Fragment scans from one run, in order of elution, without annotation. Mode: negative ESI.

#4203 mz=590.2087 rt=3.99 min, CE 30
large: 510.252 | small: 511.254

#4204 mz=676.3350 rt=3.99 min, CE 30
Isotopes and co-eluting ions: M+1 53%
large: 676.336 | small: 75.261 75.150 514.282

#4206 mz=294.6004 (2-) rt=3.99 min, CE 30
large: 96.960 492.241 493.245 | small: 494.244 98.956 294.601

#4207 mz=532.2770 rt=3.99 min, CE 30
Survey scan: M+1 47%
large: 532.279 | small: 122.975 59.032 124.971

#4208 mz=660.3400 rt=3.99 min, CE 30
large: 660.340 | small: 642.160 568.201 484.197

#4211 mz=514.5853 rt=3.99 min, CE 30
large: 57.144

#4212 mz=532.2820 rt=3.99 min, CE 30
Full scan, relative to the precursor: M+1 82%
large: 532.279 | small: 122.976 59.032 124.971

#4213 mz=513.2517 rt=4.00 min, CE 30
large: 57.031 56.920 235.254 235.221

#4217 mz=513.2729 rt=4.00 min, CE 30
large: 513.269 | small: 409.876 275.307

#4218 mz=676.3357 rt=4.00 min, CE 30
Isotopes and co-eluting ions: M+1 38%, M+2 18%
large: 515.287 74.100 238.806 210.215

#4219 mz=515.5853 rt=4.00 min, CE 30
large: 515.286 | small: 514.284 515.084 515.487 515.443

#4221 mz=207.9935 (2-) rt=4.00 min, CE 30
large: 79.957 168.015 207.994 336.030 | small: 168.517 199.007 200.986 256.073 337.033 121.029 80.965 137.024 215.001 335.022 96.960

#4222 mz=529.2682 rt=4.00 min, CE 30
large: 529.265 | small: 58.921 122.976

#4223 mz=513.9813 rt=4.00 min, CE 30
large: 57.144

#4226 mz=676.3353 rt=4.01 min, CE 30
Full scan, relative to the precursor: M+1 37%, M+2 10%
large: 515.284 634.325 313.277 514.284 313.232 111.048 124.008 275.142

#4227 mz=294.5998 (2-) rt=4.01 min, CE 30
large: 96.960 492.241 493.245 | small: 294.601 494.244

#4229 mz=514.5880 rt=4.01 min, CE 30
large: 57.144

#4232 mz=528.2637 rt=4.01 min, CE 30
large: 528.262 | small: 122.976

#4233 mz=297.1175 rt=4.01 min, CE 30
large: 297.118 96.960 | small: 98.956 80.965 98.963 241.884 78.081 283.723 182.910

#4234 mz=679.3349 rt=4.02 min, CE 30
large: 679.339 678.338 | small: 679.649 679.038

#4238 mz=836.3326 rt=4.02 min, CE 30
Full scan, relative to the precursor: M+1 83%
large: 514.282 321.043 | small: 515.286 322.046

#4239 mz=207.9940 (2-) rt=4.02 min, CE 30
large: 79.957 168.015 207.994 336.030 | small: 168.517 199.007 200.986 256.073 121.029 337.033 80.965 137.024 215.001 335.023 96.960 321.005

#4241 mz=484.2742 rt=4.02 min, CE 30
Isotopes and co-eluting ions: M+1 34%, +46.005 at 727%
large: 484.274 | small: 171.006 392.191 78.959 152.996 391.187 172.009

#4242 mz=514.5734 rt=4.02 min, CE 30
large: 57.144

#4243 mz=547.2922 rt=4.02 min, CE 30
large: 547.293 | small: 60.812

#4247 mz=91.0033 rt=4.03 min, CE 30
large: 44.998

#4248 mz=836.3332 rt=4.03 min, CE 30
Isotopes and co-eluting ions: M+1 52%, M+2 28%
large: 514.283 515.286 321.043 322.046 | small: 516.284 241.086 323.041

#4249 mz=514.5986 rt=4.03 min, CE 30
large: 57.144

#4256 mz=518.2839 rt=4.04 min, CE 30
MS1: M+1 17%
large: 518.287 517.286 | small: 518.491 518.080

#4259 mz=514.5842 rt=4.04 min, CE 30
large: 57.144

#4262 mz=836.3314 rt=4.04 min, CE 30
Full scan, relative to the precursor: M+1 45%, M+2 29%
large: 514.283 515.286 321.043 322.046 | small: 516.285 323.042 241.086

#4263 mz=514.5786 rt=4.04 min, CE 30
large: 57.144

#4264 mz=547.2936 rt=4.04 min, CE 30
large: 547.293 | small: 60.812

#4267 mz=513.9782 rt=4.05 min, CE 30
large: 57.144

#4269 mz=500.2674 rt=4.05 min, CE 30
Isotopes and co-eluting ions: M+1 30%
large: 500.268 | small: 55.586

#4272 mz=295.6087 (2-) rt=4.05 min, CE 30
large: 295.608 | small: 96.960 493.245 494.253 492.242 495.258 98.956

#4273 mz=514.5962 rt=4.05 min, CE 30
large: 57.144

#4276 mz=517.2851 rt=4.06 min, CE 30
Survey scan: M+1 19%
large: 517.285 516.285 | small: 517.081 517.489

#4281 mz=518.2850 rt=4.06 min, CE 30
large: 518.286 517.286 | small: 518.493 518.080

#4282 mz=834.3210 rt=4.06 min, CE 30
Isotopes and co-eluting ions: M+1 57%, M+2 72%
large: 512.267 321.043 | small: 513.271

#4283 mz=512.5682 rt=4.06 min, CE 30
large: 56.920 | small: 56.916

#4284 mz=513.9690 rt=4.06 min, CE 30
large: 57.031

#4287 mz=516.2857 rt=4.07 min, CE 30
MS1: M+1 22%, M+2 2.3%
large: 57.589 57.477 | small: 227.303 129.576 303.675 122.822 78.310 120.656 56.240 80.923

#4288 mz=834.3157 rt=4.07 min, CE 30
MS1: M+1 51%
large: 512.267 321.043 | small: 513.271 322.047

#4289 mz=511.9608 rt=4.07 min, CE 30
large: 56.920 | small: 56.916

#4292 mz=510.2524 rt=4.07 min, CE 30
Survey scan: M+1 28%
large: 510.251 | small: 56.696

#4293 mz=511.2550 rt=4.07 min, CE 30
large: 56.919 511.258 | small: 128.071 128.058

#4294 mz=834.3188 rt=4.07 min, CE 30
large: 512.267 321.043 | small: 513.271

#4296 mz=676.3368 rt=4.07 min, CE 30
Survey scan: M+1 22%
large: 676.334 | small: 676.641 676.033 676.093

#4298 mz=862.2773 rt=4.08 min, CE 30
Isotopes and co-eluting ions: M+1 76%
large: 269.045 512.267 349.001 | small: 513.271 270.048 350.005

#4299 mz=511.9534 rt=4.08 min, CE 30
large: 56.920 | small: 56.916

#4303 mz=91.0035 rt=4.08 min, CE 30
large: 44.998

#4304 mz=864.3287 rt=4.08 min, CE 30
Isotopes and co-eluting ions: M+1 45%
large: 512.267 351.053 | small: 269.045 349.001 514.279 513.271 270.048 351.003 350.005

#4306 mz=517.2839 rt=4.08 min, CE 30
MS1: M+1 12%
large: 517.285 516.284 | small: 517.489 517.080

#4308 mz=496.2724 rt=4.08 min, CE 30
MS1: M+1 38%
large: 496.272 | small: 55.142

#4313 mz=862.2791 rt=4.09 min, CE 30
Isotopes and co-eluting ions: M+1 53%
large: 269.045 349.001 512.267 | small: 513.270 270.048 350.004

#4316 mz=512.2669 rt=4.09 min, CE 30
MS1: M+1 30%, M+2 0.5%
large: 57.031 | small: 247.942 285.234 235.871

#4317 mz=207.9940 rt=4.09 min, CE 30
large: 79.957 168.015 207.994 | small: 121.029 200.986 199.007 80.965 137.024 96.960

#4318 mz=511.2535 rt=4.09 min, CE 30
large: 56.919 511.258 | small: 128.071 128.058

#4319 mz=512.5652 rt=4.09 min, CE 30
large: 56.920 | small: 56.916

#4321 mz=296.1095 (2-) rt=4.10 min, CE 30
large: 296.110 96.960 494.255 | small: 495.259 98.956 496.269 492.243

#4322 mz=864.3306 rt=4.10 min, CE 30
large: 512.267 351.053 | small: 269.045 349.001 513.271 514.278 270.049 351.005 350.005

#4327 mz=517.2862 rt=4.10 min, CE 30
large: 517.284 516.284 | small: 517.490 517.078

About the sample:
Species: Mus musculus
Instrument: Thermo Orbitrap Exploris 120
Extract: 80% methanol-water
Treatment: sodium fluoride (gavage)
Material: ileal contents
Dose: 12 mg/kg
Time: 8 weeks
Strain: C57BL/6J
Project: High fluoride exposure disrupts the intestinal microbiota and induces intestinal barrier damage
